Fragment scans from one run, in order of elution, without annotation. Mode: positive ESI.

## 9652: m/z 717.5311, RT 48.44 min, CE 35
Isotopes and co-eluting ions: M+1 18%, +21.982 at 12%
strong (>30%): 576.5212
medium (5-30%): 575.5679

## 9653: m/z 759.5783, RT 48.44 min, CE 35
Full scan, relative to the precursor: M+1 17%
strong (>30%): 496.4123 497.3135 502.5688 503.3865 741.3279
medium (5-30%): 282.1066 291.1041 325.3066 368.2847 399.3188 401.3830 413.2498 478.4479 479.4777 513.0353 520.1434 531.5104 569.7216 575.4638 587.8101 609.8638 625.5499 657.3555 723.5010 731.2285
weak (<5%): 504.0944

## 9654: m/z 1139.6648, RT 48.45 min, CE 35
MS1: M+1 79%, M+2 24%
strong (>30%): 1081.5022 1121.5419
weak (<5%): 914.5326 1010.4846 1053.5951 1082.5596 1111.6061 1122.6572

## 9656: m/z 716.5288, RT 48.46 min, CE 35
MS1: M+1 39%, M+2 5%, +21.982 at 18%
strong (>30%): 575.4034

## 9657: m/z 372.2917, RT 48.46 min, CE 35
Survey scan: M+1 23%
strong (>30%): 283.2502 344.1928 351.1048 351.9535 354.3732 355.1163
medium (5-30%): 128.8871 133.1464 176.9468 204.0791 225.2196 282.2761 295.1382 296.7024 312.2710 313.3375 315.0928 327.2700 345.2618 356.2535 358.2359 359.8709 362.3490
weak (<5%): 199.1781 242.2578 259.9154 335.3724

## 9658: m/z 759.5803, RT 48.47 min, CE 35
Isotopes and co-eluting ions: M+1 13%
strong (>30%): 282.0874 369.2520 496.3113 497.5541 502.2145 503.1852 575.3554 576.2114 595.3902 716.2526
medium (5-30%): 281.2774 414.4750 430.2109 478.7147 507.3821 521.4361 574.5051 645.6909 661.8749 741.4443

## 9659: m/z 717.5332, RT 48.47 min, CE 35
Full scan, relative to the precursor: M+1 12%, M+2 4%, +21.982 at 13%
strong (>30%): 575.8622 576.4758

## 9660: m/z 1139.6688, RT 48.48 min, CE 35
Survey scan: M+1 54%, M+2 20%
strong (>30%): 1081.5311 1121.5890
weak (<5%): 914.5732 1010.5280 1053.5452 1082.6440 1111.6801 1122.6257

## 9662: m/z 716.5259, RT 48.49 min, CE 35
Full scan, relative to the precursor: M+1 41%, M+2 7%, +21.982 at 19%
strong (>30%): 575.4195

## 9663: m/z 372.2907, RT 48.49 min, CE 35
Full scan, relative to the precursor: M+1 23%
strong (>30%): 297.2505 354.3744 354.9843
medium (5-30%): 113.1028 140.0055 144.1348 144.9722 146.0539 267.0813 282.7762 288.2931 295.1325 302.2860 303.3411 311.3032 316.1952 329.0124 356.3628 357.4170 358.3096 363.0650
weak (<5%): 190.2407 245.0926 258.0965 283.8165 314.2284 327.2889

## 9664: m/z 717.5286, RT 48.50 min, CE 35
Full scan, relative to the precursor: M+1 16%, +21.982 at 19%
strong (>30%): 576.4825
medium (5-30%): 575.6933

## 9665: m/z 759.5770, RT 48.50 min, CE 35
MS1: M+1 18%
strong (>30%): 281.1929 282.0058 496.3800 497.3867 502.4132 503.3497 519.3900
medium (5-30%): 300.0078 354.8237 371.3940 400.3317 415.2592 444.7775 478.9937 505.2647 507.0475 509.4946 511.5962 520.6777 552.8557 574.4348 576.4692 585.2418 597.7165 599.5624 600.6139 617.5641 657.8238 659.6106 711.7048 715.3375 740.7386 741.6455 744.7675

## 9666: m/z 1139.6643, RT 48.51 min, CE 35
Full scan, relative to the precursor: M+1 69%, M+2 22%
strong (>30%): 1081.5038 1121.5356
weak (<5%): 879.4141 914.5588 1010.4706 1053.5349 1082.5603 1111.5286 1122.5730

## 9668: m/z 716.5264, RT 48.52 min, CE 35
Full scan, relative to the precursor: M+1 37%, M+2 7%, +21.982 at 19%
strong (>30%): 575.4119

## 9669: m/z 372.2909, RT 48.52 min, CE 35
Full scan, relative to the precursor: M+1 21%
strong (>30%): 144.0571 234.1615 241.9206 289.1339 301.3105 312.3018 313.1497 326.0002 336.2002 337.2693 341.0754 344.2124 355.4244 358.2567
medium (5-30%): 208.2669 221.1220 236.0211 237.2542 294.8779 302.2283 327.1030 352.1847 353.3733 357.2357

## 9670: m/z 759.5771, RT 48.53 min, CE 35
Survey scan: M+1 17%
strong (>30%): 478.2667 496.2849 502.5198 503.6690 575.2986
medium (5-30%): 249.1445 250.1042 254.1259 264.9147 281.2662 282.0810 313.2129 460.0742 479.4985 490.1509 495.1682 497.0867 497.7016 627.3979 630.4321 673.2266 684.2241 711.6832
weak (<5%): 326.1191 341.7811 430.3165 520.5409 525.2817 595.4764 709.3131 731.6287

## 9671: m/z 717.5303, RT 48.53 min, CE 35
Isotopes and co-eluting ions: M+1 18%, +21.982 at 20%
strong (>30%): 576.4332
medium (5-30%): 575.4942

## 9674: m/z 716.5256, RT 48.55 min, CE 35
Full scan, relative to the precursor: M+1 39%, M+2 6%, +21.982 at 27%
strong (>30%): 575.3802

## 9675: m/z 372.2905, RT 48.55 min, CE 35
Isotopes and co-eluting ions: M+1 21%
strong (>30%): 283.1163 297.2199 351.7158 354.4052 360.1031
medium (5-30%): 144.1361 212.1959 249.0338 284.0865 284.8053 309.2906 313.3136 327.3266 335.3057 345.3756 351.0754 357.2819 358.3770
weak (<5%): 337.2030 356.1758

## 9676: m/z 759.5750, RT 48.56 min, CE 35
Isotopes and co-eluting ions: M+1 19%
strong (>30%): 281.0898 479.3343 502.5967 503.3887 587.2361
medium (5-30%): 249.2149 288.1070 366.1427 375.1036 429.0057 489.1245 497.0155 523.3046 574.5724 701.1259 713.0278 739.7858
weak (<5%): 265.2574

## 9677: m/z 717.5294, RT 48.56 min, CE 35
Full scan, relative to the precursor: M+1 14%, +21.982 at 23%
strong (>30%): 575.9778 576.5917

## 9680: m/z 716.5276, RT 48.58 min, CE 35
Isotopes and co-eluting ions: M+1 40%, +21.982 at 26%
strong (>30%): 575.4417

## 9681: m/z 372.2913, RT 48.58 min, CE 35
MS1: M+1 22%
strong (>30%): 189.1004 296.3015 354.3894
medium (5-30%): 121.1324 145.9773 165.1214 176.0047 230.0343 242.8991 247.1666 251.2639 255.3050 262.3266 283.3415 295.1619 310.3079 345.2733 357.3803
weak (<5%): 205.0052 344.4108

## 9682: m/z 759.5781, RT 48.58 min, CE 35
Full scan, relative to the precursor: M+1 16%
strong (>30%): 250.7212 280.9687 282.1729 478.4977 496.4278 497.2020 502.4305 503.2410 595.0481 600.1080 710.4672
medium (5-30%): 416.1567 420.4728 421.3434 423.3010 442.2944 479.2583 519.8665 562.4545 574.3782 575.2303 576.2982 723.5135 741.2012

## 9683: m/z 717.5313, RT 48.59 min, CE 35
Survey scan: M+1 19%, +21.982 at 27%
strong (>30%): 576.4487
medium (5-30%): 575.5760

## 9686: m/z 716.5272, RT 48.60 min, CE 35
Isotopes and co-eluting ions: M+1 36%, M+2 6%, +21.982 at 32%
strong (>30%): 575.4440

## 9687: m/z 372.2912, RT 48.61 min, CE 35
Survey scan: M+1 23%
strong (>30%): 315.1210 317.3638 344.2513 354.4079 355.3098 360.6936
medium (5-30%): 116.0664 120.1352 144.1225 148.1863 229.0833 231.1308 270.2956 280.2044 313.1021 316.2047 319.2175 330.3800 341.2715 342.1043 345.4141 358.2834
weak (<5%): 181.9465

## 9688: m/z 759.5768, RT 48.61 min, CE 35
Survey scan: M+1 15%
strong (>30%): 298.9193 478.3091 479.2762 496.3480 502.7183 683.2401
medium (5-30%): 248.9152 266.0721 281.0403 282.1209 339.0305 518.2010 529.6265 535.2355 573.2590 576.0165 576.7967 599.4096 617.4566 638.1608
weak (<5%): 574.3655 575.2792

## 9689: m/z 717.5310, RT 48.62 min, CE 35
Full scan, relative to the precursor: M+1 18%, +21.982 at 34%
strong (>30%): 576.3618

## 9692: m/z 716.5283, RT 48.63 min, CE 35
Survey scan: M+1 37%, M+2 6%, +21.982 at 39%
strong (>30%): 575.4346

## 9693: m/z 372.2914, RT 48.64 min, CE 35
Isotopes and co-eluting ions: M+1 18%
strong (>30%): 354.3073
medium (5-30%): 117.9998 191.0003 226.7881 244.1895 253.2402 283.2722 292.2024 297.2184 311.3644 313.0952 323.1550 326.0432 330.3866 334.9563 349.0435 359.8795 363.3302
weak (<5%): 106.1003 140.1299 151.0892 354.9302 356.2116

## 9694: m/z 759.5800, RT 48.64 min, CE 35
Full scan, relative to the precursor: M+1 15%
strong (>30%): 282.1501 478.4794 496.2491 502.3190 503.3743
medium (5-30%): 255.2575 281.1620 429.9767 479.4716 497.3036 504.0344 574.9849 601.3680 618.3960
weak (<5%): 520.4100

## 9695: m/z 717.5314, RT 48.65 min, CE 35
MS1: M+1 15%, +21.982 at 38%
strong (>30%): 576.4754
medium (5-30%): 575.6414

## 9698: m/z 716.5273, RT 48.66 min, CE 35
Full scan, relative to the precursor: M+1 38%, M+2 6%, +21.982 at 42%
strong (>30%): 575.3857

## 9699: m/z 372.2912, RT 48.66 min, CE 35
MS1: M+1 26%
strong (>30%): 354.3021 356.2742
medium (5-30%): 143.8340 258.1176 287.2274 296.3336 297.3594 311.2265 312.1362 313.3806 326.2681 329.3974 332.1303 335.1782 342.9416 355.1311 357.2918 358.1113 363.4427
weak (<5%): 128.0995 192.8468 231.8563 239.0340 345.1760 349.7624 361.2533

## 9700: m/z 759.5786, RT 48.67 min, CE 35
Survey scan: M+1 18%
strong (>30%): 281.9969 341.0953 479.2890 497.5388 502.2700 503.4734 618.4772
medium (5-30%): 250.0399 324.9143 354.8946 377.3054 416.3857 437.4259 477.8101 496.4694 515.3499 533.4699 574.2206 575.3386 576.6254 595.4346 621.2756 699.6814 741.4855
weak (<5%): 248.9608 587.4193

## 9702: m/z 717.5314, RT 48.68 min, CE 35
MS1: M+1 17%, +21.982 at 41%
strong (>30%): 576.4686
medium (5-30%): 575.6602

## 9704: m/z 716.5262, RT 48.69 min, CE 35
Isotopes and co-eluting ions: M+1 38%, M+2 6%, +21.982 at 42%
strong (>30%): 575.4230

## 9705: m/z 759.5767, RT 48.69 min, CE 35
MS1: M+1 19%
strong (>30%): 478.2085 496.3497 497.2896 502.3063 503.4723 527.0941
medium (5-30%): 355.0785 419.2311 443.4211 444.4218 448.1465 479.1281 487.3989 491.2614 504.0848 520.0673 561.5770 575.6020 576.4685 608.3797 622.5008 629.9832 714.8147 728.6414 741.5590
weak (<5%): 280.7740 715.4280

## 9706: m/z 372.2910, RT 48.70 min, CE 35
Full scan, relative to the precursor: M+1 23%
strong (>30%): 311.3874 313.2260 344.2131 351.1745 354.3169 360.2527
medium (5-30%): 116.1216 167.0355 174.0356 175.0602 248.1762 265.1319 267.0459 283.3062 289.2560 297.2843 314.1848 342.8665 347.0294 355.2085 356.2754 361.7672
weak (<5%): 188.0159 246.1275

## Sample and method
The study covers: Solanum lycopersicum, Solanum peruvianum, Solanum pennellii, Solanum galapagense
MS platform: LTQ-FT (Thermo Fisher Scientific)
Run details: organism: Solanum habrochaites; tissue: fruit; cultivar: LA1777
Project: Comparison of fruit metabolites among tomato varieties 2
